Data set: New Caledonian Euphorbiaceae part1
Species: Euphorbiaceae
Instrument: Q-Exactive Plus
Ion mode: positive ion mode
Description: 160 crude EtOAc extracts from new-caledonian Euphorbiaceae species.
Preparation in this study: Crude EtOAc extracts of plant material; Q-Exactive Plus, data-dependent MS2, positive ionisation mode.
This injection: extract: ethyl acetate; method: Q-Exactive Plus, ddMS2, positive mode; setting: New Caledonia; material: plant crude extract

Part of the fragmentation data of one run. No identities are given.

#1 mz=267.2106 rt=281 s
95.0858 <17%>  145.1010 <15%>
157.1011 <13%>  159.1167 <13%>
171.1167 <12%>  197.1322 <15%>
211.1479 <18%>  225.1636 <17%>
239.1790 <14%>  267.2105 <100%>

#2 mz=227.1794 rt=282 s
81.0703 <20%>  93.0702 <17%>
105.0701 <25%>  131.0855 <20%>
143.0854 <36%>  157.1010 <27%>
171.1166 <29%>  185.1324 <16%>
199.1479 <43%>  227.1792 <100%>

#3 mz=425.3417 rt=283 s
81.0704 <76%>  95.0859 <100%>
107.0858 <67%>  109.1014 <77%>
119.0857 <42%>  121.1013 <67%>
123.1169 <72%>  133.1010 <45%>
135.1168 <50%>  189.1638 <40%>

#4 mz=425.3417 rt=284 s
81.0703 <73%>  93.0702 <40%>
95.0859 <100%>  107.0858 <65%>
109.1014 <68%>  121.1013 <61%>
123.1169 <69%>  133.1011 <35%>
135.1168 <56%>  149.1324 <29%>

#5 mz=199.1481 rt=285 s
74.0970 <5%>  117.0701 <12%>
119.0857 <5%>  128.9508 <4%>
129.0699 <39%>  143.0855 <46%>
157.1011 <71%>  158.1044 <5%>
171.1167 <40%>  199.1481 <100%>

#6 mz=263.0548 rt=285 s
174.0310 <14%>  190.0258 <6%>
192.0414 <6%>  205.0128 <5%>
220.0364 <12%>  230.0207 <16%>
233.0078 <14%>  248.0313 <100%>
249.0347 <6%>  263.0547 <78%>

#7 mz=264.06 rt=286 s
174.0311 <17%>  190.0260 <8%>
192.0417 <7%>  205.0131 <7%>
220.0365 <14%>  230.0209 <18%>
233.0080 <16%>  248.0315 <100%>
249.0348 <28%>  264.0582 <23%>

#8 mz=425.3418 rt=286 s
63.9903 <44%>  81.0704 <61%>
93.0703 <42%>  95.0859 <100%>
107.0858 <66%>  109.1014 <71%>
121.1012 <61%>  123.1170 <66%>
133.1012 <40%>  135.1168 <60%>

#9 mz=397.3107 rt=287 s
95.0859 <53%>  99.0444 <38%>
107.0858 <38%>  121.1014 <51%>
133.1013 <54%>  135.1169 <41%>
147.1168 <100%>  189.1274 <40%>
191.1795 <61%>  207.1379 <37%>

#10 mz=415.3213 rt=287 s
63.9574 <38%>  95.0859 <61%>
99.0444 <73%>  107.0858 <47%>
119.0857 <47%>  121.1014 <49%>
133.1013 <100%>  135.1168 <41%>
147.1168 <91%>  207.1380 <47%>

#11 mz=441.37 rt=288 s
81.0704 <47%>  95.0860 <100%>
107.0859 <63%>  109.1014 <78%>
121.1013 <58%>  135.1170 <53%>
147.1168 <45%>  149.1325 <52%>
161.1321 <47%>  189.1638 <38%>

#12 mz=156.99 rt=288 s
72.9376 <3%>  74.9381 <31%>
78.9975 <4%>  92.9485 <10%>
97.0079 <9%>  106.9922 <22%>
115.9643 <100%>  125.0026 <28%>
126.9557 <3%>  133.9747 <19%>

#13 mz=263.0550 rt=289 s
174.0311 <16%>  190.0263 <6%>
192.0419 <4%>  205.0128 <4%>
220.0363 <12%>  230.0207 <17%>
233.0080 <13%>  248.0313 <100%>
249.0349 <7%>  263.0547 <82%>

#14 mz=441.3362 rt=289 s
81.0704 <62%>  95.0859 <100%>
107.0857 <59%>  109.1013 <71%>
119.0856 <51%>  121.1012 <73%>
133.1012 <53%>  135.1168 <59%>
147.1167 <66%>  161.1326 <54%>

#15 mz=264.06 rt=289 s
174.0309 <16%>  190.0260 <7%>
192.0414 <7%>  205.0130 <7%>
220.0365 <14%>  230.0208 <15%>
233.0080 <14%>  248.0313 <100%>
249.0347 <26%>  264.0581 <22%>

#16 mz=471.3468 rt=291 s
81.0704 <19%>  95.0859 <34%>
119.0855 <21%>  121.1012 <22%>
133.1012 <23%>  135.1165 <25%>
147.1170 <21%>  189.1636 <46%>
207.1741 <54%>  245.1534 <100%>

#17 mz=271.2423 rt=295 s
81.0705 <65%>  95.0860 <73%>
105.0703 <36%>  107.0859 <40%>
109.1016 <50%>  135.1170 <41%>
161.1326 <56%>  175.1483 <61%>
189.1639 <39%>  271.2422 <100%>

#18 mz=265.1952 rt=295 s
143.0857 <10%>  157.1013 <16%>
169.1012 <12%>  171.1170 <16%>
183.1171 <22%>  195.1171 <19%>
209.1326 <30%>  223.1482 <21%>
237.1640 <10%>  265.1952 <100%>

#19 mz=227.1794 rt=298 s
81.0703 <24%>  93.0702 <18%>
105.0700 <26%>  131.0855 <20%>
143.0854 <45%>  157.1010 <32%>
171.1166 <28%>  185.1324 <19%>
199.1479 <75%>  227.1792 <100%>

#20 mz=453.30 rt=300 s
64.0633 <10%>  81.0704 <12%>
95.0859 <21%>  107.0857 <10%>
109.1015 <14%>  121.1014 <9%>
135.1171 <10%>  137.1325 <9%>
147.1168 <10%>  453.2965 <100%>

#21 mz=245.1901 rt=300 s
105.0702 <22%>  119.0858 <15%>
131.0857 <16%>  157.1013 <29%>
159.1168 <41%>  171.1169 <16%>
187.1482 <27%>  199.1483 <20%>
227.1794 <41%>  245.1900 <100%>

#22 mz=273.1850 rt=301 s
63.9978 <39%>  95.0860 <49%>
107.0858 <41%>  161.0961 <44%>
185.0963 <46%>  187.1117 <100%>
199.1483 <44%>  255.1742 <100%>
255.2104 <45%>  273.1846 <98%>

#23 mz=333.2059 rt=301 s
131.0857 <68%>  145.1011 <96%>
159.1167 <54%>  169.0863 <44%>
187.1481 <39%>  199.1482 <88%>
201.1638 <100%>  227.1793 <49%>
245.1901 <64%>  287.2003 <54%>

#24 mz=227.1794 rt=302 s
105.0701 <18%>  107.0858 <10%>
119.0857 <27%>  143.0855 <12%>
145.1011 <14%>  157.1011 <27%>
171.1167 <31%>  185.1325 <15%>
199.1482 <13%>  227.1793 <100%>

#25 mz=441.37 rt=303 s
81.0704 <68%>  95.0860 <100%>
107.0859 <50%>  109.1015 <62%>
121.1015 <51%>  123.1170 <47%>
135.1168 <50%>  137.1324 <41%>
147.1168 <37%>  203.1796 <35%>

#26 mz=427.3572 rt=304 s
95.0859 <100%>  109.1014 <73%>
121.1012 <75%>  135.1167 <80%>
147.1167 <75%>  149.1322 <69%>
159.1167 <91%>  163.1481 <56%>
191.1792 <68%>  217.1586 <63%>

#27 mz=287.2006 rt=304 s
105.0701 <57%>  107.0858 <35%>
131.0855 <62%>  143.0853 <42%>
145.1011 <100%>  157.1010 <41%>
159.1167 <63%>  199.1479 <60%>
201.1634 <40%>  287.2000 <36%>

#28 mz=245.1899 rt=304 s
81.0702 <18%>  105.0704 <20%>
131.0854 <20%>  157.1009 <38%>
159.1167 <35%>  171.1166 <23%>
187.1480 <30%>  199.1479 <19%>
227.1794 <38%>  245.1897 <100%>

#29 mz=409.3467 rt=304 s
81.0703 <51%>  95.0859 <100%>
109.1014 <60%>  121.1013 <61%>
135.1167 <62%>  145.1011 <58%>
147.1167 <57%>  149.1323 <61%>
159.1166 <73%>  161.1324 <47%>

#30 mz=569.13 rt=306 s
135.0441 <9%>  167.0338 <9%>
391.0807 <15%>  392.0847 <29%>
402.1051 <12%>  417.0604 <20%>
418.0639 <53%>  419.0667 <14%>
526.1211 <14%>  569.1349 <100%>

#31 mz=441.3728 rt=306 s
81.0704 <70%>  95.0859 <100%>
107.0858 <27%>  109.1014 <46%>
121.1013 <28%>  123.1169 <32%>
133.1012 <20%>  135.1167 <32%>
137.1325 <77%>  149.1325 <25%>

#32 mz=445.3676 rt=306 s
81.0704 <59%>  95.0859 <100%>
107.0859 <65%>  109.1014 <62%>
121.1013 <83%>  135.1168 <78%>
161.1324 <69%>  175.1481 <60%>
191.1794 <66%>  201.1637 <60%>

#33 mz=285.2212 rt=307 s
81.0703 <23%>  95.0859 <35%>
105.0701 <23%>  107.0858 <20%>
109.1014 <22%>  131.0855 <28%>
145.1011 <36%>  239.1792 <24%>
267.2104 <68%>  285.2211 <100%>

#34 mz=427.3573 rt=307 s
81.0703 <67%>  95.0858 <100%>
107.0857 <37%>  109.1014 <60%>
121.1012 <47%>  123.1170 <49%>
135.1168 <46%>  137.1324 <70%>
147.1166 <33%>  159.1168 <32%>

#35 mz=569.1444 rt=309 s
64.0277 <5%>  67.0185 <4%>
135.0440 <3%>  167.0337 <79%>
185.0443 <16%>  284.0679 <3%>
403.1173 <100%>  404.1199 <11%>
429.0969 <20%>  569.1411 <14%>

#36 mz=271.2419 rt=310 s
81.0703 <46%>  95.0858 <50%>
109.1013 <45%>  121.1012 <59%>
123.1168 <40%>  149.1322 <38%>
161.1324 <35%>  175.1479 <34%>
189.1636 <48%>  271.2416 <100%>

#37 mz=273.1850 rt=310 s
81.0704 <26%>  95.0859 <23%>
105.0702 <100%>  131.0856 <50%>
145.1012 <54%>  157.1012 <27%>
159.1169 <67%>  173.1325 <67%>
185.1325 <32%>  201.1639 <51%>

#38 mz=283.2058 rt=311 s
69.0705 <18%>  131.0856 <27%>
145.1012 <22%>  195.1169 <20%>
197.1324 <18%>  199.1117 <37%>
211.1484 <20%>  213.1276 <25%>
237.1635 <25%>  283.2056 <100%>

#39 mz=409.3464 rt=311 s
81.0703 <74%>  95.0858 <100%>
107.0857 <52%>  109.1013 <64%>
121.1012 <47%>  123.1168 <46%>
135.1167 <58%>  137.1323 <41%>
187.1478 <46%>  201.1635 <41%>

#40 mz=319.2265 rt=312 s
93.0703 <36%>  95.0859 <35%>
105.0703 <45%>  119.0854 <36%>
131.0856 <55%>  145.1013 <56%>
157.1009 <55%>  159.1167 <100%>
187.1480 <78%>  237.1640 <41%>

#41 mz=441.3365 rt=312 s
81.0704 <64%>  95.0859 <100%>
109.1015 <57%>  121.1014 <26%>
123.1170 <55%>  135.1170 <19%>
137.1326 <97%>  147.1170 <19%>
149.1326 <19%>  215.1431 <22%>

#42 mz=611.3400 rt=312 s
64.0319 <15%>  462.2556 <10%>
494.2337 <9%>  496.2123 <10%>
511.2333 <33%>  512.2412 <21%>
527.2670 <73%>  529.2862 <38%>
545.2780 <100%>  546.2816 <16%>

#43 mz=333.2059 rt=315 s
64.0249 <32%>  115.0756 <27%>
131.0856 <65%>  145.1012 <100%>
159.1165 <34%>  169.0859 <44%>
199.1482 <81%>  241.1584 <31%>
259.1699 <29%>  287.2003 <42%>

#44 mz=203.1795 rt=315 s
95.0859 <45%>  105.0702 <25%>
107.0858 <14%>  109.1014 <33%>
119.0857 <44%>  121.1013 <17%>
133.1012 <62%>  147.1168 <72%>
161.1324 <33%>  203.1794 <100%>

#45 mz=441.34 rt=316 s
64.0239 <4%>  312.0631 <8%>
340.0579 <15%>  343.0447 <64%>
344.0482 <8%>  357.0608 <9%>
358.0681 <34%>  359.0723 <5%>
373.0917 <100%>  374.0948 <14%>

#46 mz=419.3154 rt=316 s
95.0859 <37%>  119.0858 <24%>
121.1014 <33%>  133.1012 <30%>
135.1168 <31%>  147.1167 <36%>
159.1167 <27%>  187.1482 <25%>
189.1637 <100%>  201.1637 <35%>

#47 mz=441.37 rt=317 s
63.9925 <5%>  312.0627 <8%>
340.0579 <14%>  343.0445 <62%>
344.0481 <6%>  357.0599 <7%>
358.0679 <35%>  359.0714 <4%>
373.0915 <100%>  374.0948 <14%>

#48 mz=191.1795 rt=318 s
69.0705 <26%>  81.0704 <14%>
93.0703 <19%>  95.0860 <63%>
107.0858 <36%>  109.1015 <30%>
121.1014 <62%>  135.1169 <55%>
149.1326 <13%>  191.1795 <100%>

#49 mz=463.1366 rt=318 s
351.0487 <3%>  364.0190 <6%>
365.0254 <10%>  379.0425 <100%>
380.0484 <21%>  393.0584 <8%>
395.0753 <6%>

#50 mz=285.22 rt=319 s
95.0859 <43%>  131.0856 <29%>
187.1480 <31%>  197.1325 <37%>
211.1481 <35%>  215.1431 <74%>
227.1793 <38%>  229.1589 <30%>
267.2105 <57%>  285.2212 <100%>

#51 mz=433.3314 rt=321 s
95.0859 <35%>  119.0856 <36%>
121.1014 <31%>  133.1013 <32%>
135.1168 <37%>  147.1167 <36%>
189.1636 <100%>  201.1636 <32%>
207.1743 <40%>  215.1793 <48%>

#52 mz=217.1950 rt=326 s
95.0859 <60%>  105.0701 <28%>
107.0858 <40%>  109.1014 <60%>
119.0857 <36%>  121.1013 <39%>
133.1012 <30%>  147.1166 <52%>
161.1324 <54%>  217.1949 <100%>

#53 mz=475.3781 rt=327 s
95.0858 <75%>  107.0859 <54%>
109.1015 <53%>  119.0857 <69%>
121.1014 <71%>  135.1168 <58%>
165.1277 <68%>  177.1637 <100%>
201.1637 <58%>  203.1792 <81%>

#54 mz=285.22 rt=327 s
95.0859 <58%>  105.0703 <59%>
131.0855 <61%>  143.0856 <49%>
145.1013 <71%>  157.1012 <53%>
171.1171 <51%>  211.1484 <68%>
267.2105 <79%>  285.2212 <100%>

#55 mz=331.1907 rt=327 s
125.0599 <59%>  141.0547 <48%>
143.0856 <100%>  145.1012 <78%>
171.1170 <43%>  183.1169 <44%>
221.1324 <43%>  239.1431 <57%>
267.1382 <48%>  313.1800 <48%>

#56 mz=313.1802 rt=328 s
125.0600 <100%>  143.0857 <62%>
171.1170 <68%>  183.1171 <68%>
211.1484 <77%>  221.1327 <93%>
239.1434 <83%>  257.1174 <46%>
267.1381 <57%>  313.1800 <75%>

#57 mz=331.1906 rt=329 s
125.0599 <58%>  141.0547 <37%>
143.0856 <100%>  145.1012 <74%>
171.1169 <39%>  183.1171 <43%>
211.1482 <41%>  221.1326 <41%>
239.1431 <49%>  267.1380 <39%>

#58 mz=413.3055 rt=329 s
119.0858 <17%>  121.1013 <16%>
133.1013 <19%>  135.1169 <20%>
147.1168 <14%>  163.1482 <11%>
189.1638 <87%>  191.1067 <100%>
207.1745 <93%>  413.3055 <19%>

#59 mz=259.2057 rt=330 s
81.0704 <18%>  95.0859 <12%>
105.0702 <100%>  109.1014 <12%>
123.1170 <26%>  131.0855 <21%>
143.0855 <13%>  145.1011 <18%>
157.1012 <16%>  171.1168 <16%>

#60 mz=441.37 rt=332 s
81.0703 <55%>  95.0858 <100%>
107.0857 <58%>  109.1014 <72%>
119.0857 <45%>  121.1012 <55%>
135.1167 <65%>  161.1323 <38%>
189.1635 <59%>  203.1791 <39%>

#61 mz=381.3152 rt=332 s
81.0703 <21%>  95.0858 <24%>
105.0701 <18%>  107.0857 <25%>
119.0856 <26%>  135.0804 <22%>
147.1167 <24%>  149.1322 <21%>
161.1323 <58%>  175.1479 <100%>

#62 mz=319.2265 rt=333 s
81.0704 <20%>  95.0859 <19%>
105.0701 <19%>  107.0858 <16%>
109.1014 <15%>  121.1014 <17%>
159.1167 <19%>  165.0909 <16%>
183.1017 <100%>  189.1635 <31%>

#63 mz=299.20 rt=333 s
63.9615 <23%>  99.0809 <16%>
173.0961 <58%>  187.1117 <47%>
199.1115 <38%>  201.1273 <24%>
211.1119 <56%>  213.1273 <100%>
225.1275 <24%>  281.1906 <28%>

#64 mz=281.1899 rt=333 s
95.0858 <49%>  109.1014 <45%>
173.0959 <46%>  185.0959 <27%>
187.1116 <37%>  197.0961 <33%>
211.1116 <100%>  225.1272 <67%>
239.1428 <34%>  281.1900 <77%>

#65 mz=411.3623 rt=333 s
81.0703 <54%>  95.0858 <100%>
107.0858 <49%>  109.1014 <59%>
121.1012 <53%>  135.1168 <77%>
147.1167 <36%>  149.1323 <48%>
161.1324 <41%>  163.1479 <45%>

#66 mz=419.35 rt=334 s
85.0652 <100%>  95.0859 <55%>
107.0859 <40%>  109.1013 <37%>
119.0857 <34%>  121.1012 <37%>
135.1167 <46%>  161.1325 <35%>
189.1637 <67%>  207.1743 <73%>

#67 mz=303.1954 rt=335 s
81.0702 <22%>  95.0858 <30%>
105.0701 <100%>  107.0857 <17%>
119.0856 <22%>  131.0855 <19%>
145.1012 <17%>  187.1480 <35%>
189.1635 <16%>  229.1585 <26%>

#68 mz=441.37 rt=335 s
81.0703 <50%>  95.0858 <100%>
107.0856 <59%>  109.1014 <78%>
119.0856 <46%>  121.1013 <60%>
133.1010 <46%>  135.1167 <63%>
147.1165 <41%>  189.1636 <47%>

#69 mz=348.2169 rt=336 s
95.0858 <13%>  105.0700 <48%>
167.0700 <19%>  187.1479 <100%>
189.1635 <31%>  229.1585 <23%>
229.1942 <15%>  257.1899 <35%>
275.2000 <28%>  303.1950 <47%>

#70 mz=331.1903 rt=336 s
95.0857 <23%>  105.0701 <100%>
131.0854 <28%>  145.1009 <21%>
167.0699 <32%>  171.1167 <28%>
187.1479 <50%>  199.1478 <19%>
211.1478 <26%>  229.1584 <26%>

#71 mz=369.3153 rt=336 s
81.0704 <45%>  95.0859 <53%>
107.0857 <50%>  109.1014 <37%>
121.1012 <46%>  133.1011 <41%>
135.1168 <57%>  147.1167 <100%>
161.1324 <60%>  163.1479 <37%>

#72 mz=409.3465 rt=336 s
81.0704 <59%>  95.0859 <100%>
107.0857 <54%>  109.1014 <65%>
121.1012 <61%>  133.1011 <42%>
135.1168 <44%>  161.1323 <45%>
187.1479 <59%>  201.1637 <44%>

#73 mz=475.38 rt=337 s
95.0859 <74%>  107.0857 <50%>
109.1014 <61%>  121.1014 <60%>
133.1013 <66%>  135.1168 <69%>
147.1168 <100%>  189.1638 <84%>
203.1795 <69%>  207.1743 <62%>

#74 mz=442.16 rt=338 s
339.0499 <15%>  340.0571 <35%>
341.0612 <12%>  343.0447 <48%>
344.0482 <16%>  357.0604 <30%>
358.0669 <34%>  359.0715 <11%>
373.0918 <100%>  374.0951 <42%>

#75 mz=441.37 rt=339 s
312.0629 <7%>  339.0503 <13%>
340.0578 <28%>  341.0612 <4%>
343.0450 <42%>  344.0484 <5%>
357.0607 <28%>  358.0681 <28%>
373.0920 <100%>  374.0955 <14%>

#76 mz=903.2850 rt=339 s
348.0613 <4%>  364.0561 <2%>
365.0263 <15%>  379.0422 <10%>
380.0507 <44%>  381.0525 <4%>
393.0572 <4%>  395.0742 <100%>
396.0780 <10%>  463.1371 <10%>

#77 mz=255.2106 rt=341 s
95.0859 <17%>  105.0701 <16%>
131.0855 <20%>  145.1011 <18%>
157.1010 <15%>  159.1167 <19%>
161.1324 <18%>  199.1480 <29%>
227.1790 <16%>  255.2105 <100%>

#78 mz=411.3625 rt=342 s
81.0704 <56%>  95.0859 <100%>
107.0859 <47%>  109.1015 <60%>
121.1014 <45%>  123.1170 <36%>
133.1013 <30%>  135.1169 <42%>
147.1169 <33%>  149.1325 <35%>

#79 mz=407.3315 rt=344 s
81.0704 <66%>  95.0859 <100%>
107.0858 <54%>  109.1014 <65%>
119.0857 <45%>  121.1013 <52%>
123.1169 <43%>  133.1012 <49%>
135.1169 <46%>  185.1325 <45%>

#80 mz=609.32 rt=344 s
64.0723 <20%>  481.2621 <27%>
499.2721 <100%>  500.2749 <13%>
509.2170 <16%>  510.2301 <13%>
517.2838 <66%>  525.2512 <44%>
527.2695 <48%>  543.2625 <72%>

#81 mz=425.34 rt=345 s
81.0704 <60%>  95.0860 <100%>
107.0860 <65%>  109.1016 <65%>
119.0858 <42%>  121.1014 <71%>
133.1013 <47%>  135.1170 <55%>
147.1171 <39%>  161.1329 <44%>

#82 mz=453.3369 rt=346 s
64.0326 <21%>  69.0705 <16%>
81.0704 <69%>  95.0859 <93%>
107.0858 <14%>  109.1014 <41%>
121.1013 <12%>  123.1170 <46%>
135.1171 <11%>  137.1325 <100%>

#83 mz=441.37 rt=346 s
81.0704 <52%>  95.0859 <100%>
107.0858 <40%>  109.1014 <59%>
121.1013 <41%>  123.1170 <43%>
133.1013 <40%>  135.1168 <37%>
137.1325 <48%>  373.0916 <28%>

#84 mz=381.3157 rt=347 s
95.0859 <73%>  107.0858 <41%>
109.1016 <44%>  121.1012 <49%>
133.1012 <100%>  135.1169 <48%>
147.1169 <81%>  159.1172 <34%>
173.1324 <38%>  191.1794 <90%>

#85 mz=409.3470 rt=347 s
81.0704 <43%>  95.0859 <100%>
107.0858 <60%>  109.1014 <54%>
121.1013 <58%>  147.1167 <41%>
149.1324 <58%>  175.1483 <42%>
177.1637 <52%>  203.1793 <66%>

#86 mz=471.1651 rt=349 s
355.0446 <11%>  369.0603 <9%>
370.0680 <7%>  373.0553 <100%>
374.0586 <11%>  387.0709 <11%>
388.0785 <33%>  389.0825 <4%>
403.1022 <43%>  404.1052 <5%>

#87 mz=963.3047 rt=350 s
378.0726 <3%>  391.0422 <100%>
392.0456 <8%>  395.0368 <36%>
405.0583 <6%>  409.0527 <17%>
410.0605 <36%>  423.0685 <7%>
425.0841 <40%>  426.0859 <4%>

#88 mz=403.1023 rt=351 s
327.0497 <2%>  341.0649 <3%>
355.0447 <11%>  369.0607 <6%>
370.0679 <5%>  373.0555 <100%>
374.0587 <9%>  387.0710 <10%>
388.0785 <16%>  403.1024 <17%>

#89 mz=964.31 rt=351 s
391.0430 <100%>  392.0463 <24%>
395.0375 <39%>  396.0406 <8%>
409.0537 <16%>  410.0609 <37%>
411.0641 <8%>  423.0698 <7%>
425.0850 <36%>  426.0888 <11%>

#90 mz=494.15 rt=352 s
391.0421 <100%>  392.0454 <39%>
395.0370 <82%>  396.0400 <26%>
405.0574 <9%>  409.0508 <9%>
410.0598 <25%>  411.0625 <9%>
423.0685 <7%>  425.0844 <9%>

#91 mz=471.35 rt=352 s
63.9644 <8%>  355.0441 <11%>
369.0598 <10%>  370.0674 <7%>
373.0551 <100%>  374.0589 <14%>
387.0700 <11%>  388.0783 <36%>
403.1021 <43%>  404.1054 <6%>

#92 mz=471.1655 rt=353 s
64.0325 <10%>  187.1482 <9%>
355.0447 <12%>  369.0607 <10%>
370.0673 <9%>  373.0550 <100%>
374.0589 <11%>  387.0712 <12%>
388.0784 <35%>  403.1023 <46%>

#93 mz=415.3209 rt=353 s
81.0703 <46%>  95.0858 <87%>
107.0857 <70%>  109.1013 <85%>
119.0855 <45%>  121.1012 <100%>
135.1167 <94%>  147.1166 <50%>
149.1323 <48%>  191.1792 <50%>

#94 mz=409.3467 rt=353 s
81.0704 <43%>  95.0859 <88%>
107.0858 <100%>  109.1014 <60%>
121.1013 <56%>  135.1168 <41%>
149.1324 <40%>  175.1480 <46%>
177.1638 <60%>  205.1587 <63%>

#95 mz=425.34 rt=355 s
81.0703 <55%>  95.0859 <100%>
107.0857 <56%>  109.1014 <65%>
119.0856 <39%>  121.1014 <60%>
123.1168 <39%>  133.1013 <46%>
135.1167 <47%>  147.1168 <43%>

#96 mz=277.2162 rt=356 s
67.0548 <73%>  69.0705 <72%>
79.0547 <64%>  81.0340 <72%>
81.0703 <87%>  93.0703 <100%>
95.0495 <63%>  95.0858 <46%>
107.0858 <67%>  277.2161 <54%>

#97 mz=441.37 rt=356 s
81.0704 <44%>  95.0859 <100%>
107.0858 <66%>  109.1015 <73%>
121.1013 <72%>  123.1170 <44%>
133.1012 <46%>  135.1169 <61%>
161.1323 <43%>  189.1637 <44%>

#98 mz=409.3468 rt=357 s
81.0704 <34%>  95.0859 <100%>
107.0859 <43%>  109.1015 <51%>
119.0857 <38%>  121.1014 <42%>
133.1012 <34%>  147.1169 <43%>
189.1638 <48%>  201.1636 <42%>

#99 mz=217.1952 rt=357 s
81.0704 <32%>  95.0859 <82%>
107.0858 <44%>  109.1014 <92%>
119.0857 <30%>  121.1013 <46%>
123.1169 <33%>  147.1167 <42%>
161.1324 <64%>  217.1950 <100%>

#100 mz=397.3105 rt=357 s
95.0859 <44%>  107.0858 <24%>
109.1014 <37%>  121.1013 <38%>
133.1012 <26%>  135.1168 <30%>
147.1167 <100%>  149.1323 <24%>
161.1324 <70%>  203.1792 <30%>
